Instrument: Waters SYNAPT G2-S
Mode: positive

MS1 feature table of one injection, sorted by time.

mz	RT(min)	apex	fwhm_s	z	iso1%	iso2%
250.094	11.12	1.7e3	21	-	-	-
758.222	11.14	4.4e2	16	-	-	-
218.930	11.15	6.9e2	40	-	-	-
298.186	11.17	4.9e2	15	-	-	-
298.189	11.19	5.4e2	12	-	-	-
156.066	11.21	6.5e2	30	-	-	-
288.229	11.22	9.8e2	20	-	-	-
313.139	11.22	5.4e2	57	-	-	-
210.113	11.24	9.3e2	48	1	18	-
206.653	11.24	8.2e2	17	2	18	-
315.084	11.24	7.9e2	43	1	23	-
305.303	11.26	2.1e3	109	1	22	-
317.152	11.27	1.2e3	8	1	13	-
413.212	11.27	6.5e2	15	-	-	-
126.055	11.29	1.8e3	92	-	-	-
428.201	11.32	4.7e2	8	2	52	-
443.724	11.35	4.9e2	4	-	-	-
471.218	11.37	1.7e3	17	1	31	-
468.077	11.37	5.4e2	9	-	-	-
334.338	11.39	1.2e3	60	-	-	-
667.226	11.41	6.2e2	7	-	-	-
124.087	11.42	4.3e2	22	-	-	-
627.198	11.46	8.3e2	3	-	-	-
316.907	11.46	4.9e2	19	-	-	-
256.117	11.49	6.5e2	30	-	-	-
616.261	11.49	6.2e2	6	2	66	-
130.086	11.49	5.5e2	25	-	-	-
325.161	11.53	1.1e3	17	1	18	-
381.148	11.53	6.5e2	49	1	38	-
253.155	11.54	6.5e2	24	-	-	-
401.121	11.54	5.6e2	23	-	-	-
151.626	11.62	4.7e2	16	-	-	-
236.149	11.64	8.9e2	103	-	-	-
647.826	11.67	5.9e2	9	2	59	-
101.008	11.67	5.2e2	25	-	-	-
793.373	11.71	1.0e3	6	2	80	-
255.134	11.73	6.8e2	28	-	-	-
299.110	11.74	7.8e2	35	-	-	-
142.035	11.83	5.4e2	86	-	-	-
124.087	11.83	4.6e2	20	-	-	-
495.100	11.87	1.0e3	10	-	-	-
261.052	11.87	5.8e2	11	-	-	-
217.046	11.87	5.8e2	10	-	-	-
115.773	11.87	4.9e2	9	-	-	-
283.128	11.89	6.0e2	30	-	-	-
261.057	11.89	5.0e2	10	-	-	-
801.371	11.93	5.5e2	14	2	153	-
279.093	11.93	4.4e2	95	-	-	-
182.070	11.99	6.5e2	7	-	-	-
115.752	11.99	4.8e2	9	-	-	-
115.354	12.01	8.7e2	19	-	-	-
684.201	12.01	4.4e2	30	-	-	-
182.208	12.03	7.3e2	4	-	-	-
125.026	12.03	6.4e2	40	-	-	-
115.914	12.03	4.8e2	7	-	-	-
115.714	12.03	4.6e2	8	-	-	-
115.373	12.05	9.1e2	11	-	-	-
115.415	12.05	6.7e2	43	-	-	-
182.252	12.05	6.3e2	17	-	-	-
115.440	12.06	9.0e2	11	-	-	-
182.142	12.06	6.2e2	9	-	-	-
182.107	12.06	5.8e2	16	-	-	-
182.289	12.06	5.6e2	12	-	-	-
182.732	12.06	5.5e2	9	-	-	-
182.129	12.06	5.4e2	16	-	-	-
182.219	12.06	5.1e2	32	-	-	-
115.240	12.06	5.0e2	15	-	-	-
182.230	12.08	1.0e3	8	-	-	-
115.349	12.08	1.0e3	10	-	-	-
115.300	12.08	9.7e2	14	-	-	-
115.748	12.08	8.2e2	7	-	-	-
182.902	12.08	7.5e2	19	-	-	-
182.282	12.08	6.3e2	13	-	-	-
115.669	12.08	6.1e2	12	-	-	-
182.125	12.08	5.8e2	16	-	-	-
115.463	12.08	5.5e2	23	-	-	-
182.347	12.08	5.0e2	7	-	-	-
182.270	12.08	4.6e2	7	-	-	-
115.382	12.10	1.1e3	21	-	-	-
115.340	12.10	1.1e3	22	-	-	-
115.486	12.10	1.1e3	6	-	-	-
115.785	12.10	1.0e3	19	-	-	-
115.361	12.10	9.9e2	12	-	-	-
115.405	12.10	8.8e2	10	-	-	-
182.196	12.10	8.2e2	13	-	-	-
115.821	12.10	8.2e2	11	-	-	-
115.452	12.10	7.7e2	15	-	-	-
115.474	12.10	7.2e2	10	-	-	-
182.164	12.10	7.2e2	22	-	-	-
182.081	12.10	6.9e2	14	-	-	-
116.397	12.10	6.5e2	10	-	-	-
116.359	12.10	5.8e2	7	-	-	-
115.840	12.10	5.8e2	9	-	-	-
182.739	12.13	1.3e3	13	-	-	-
115.368	12.13	1.2e3	13	-	-	-
182.754	12.13	1.0e3	9	-	-	-
115.691	12.13	1.0e3	17	-	-	-
115.727	12.13	9.7e2	27	-	-	-
182.094	12.13	9.6e2	11	-	-	-
115.802	12.13	9.5e2	19	-	-	-
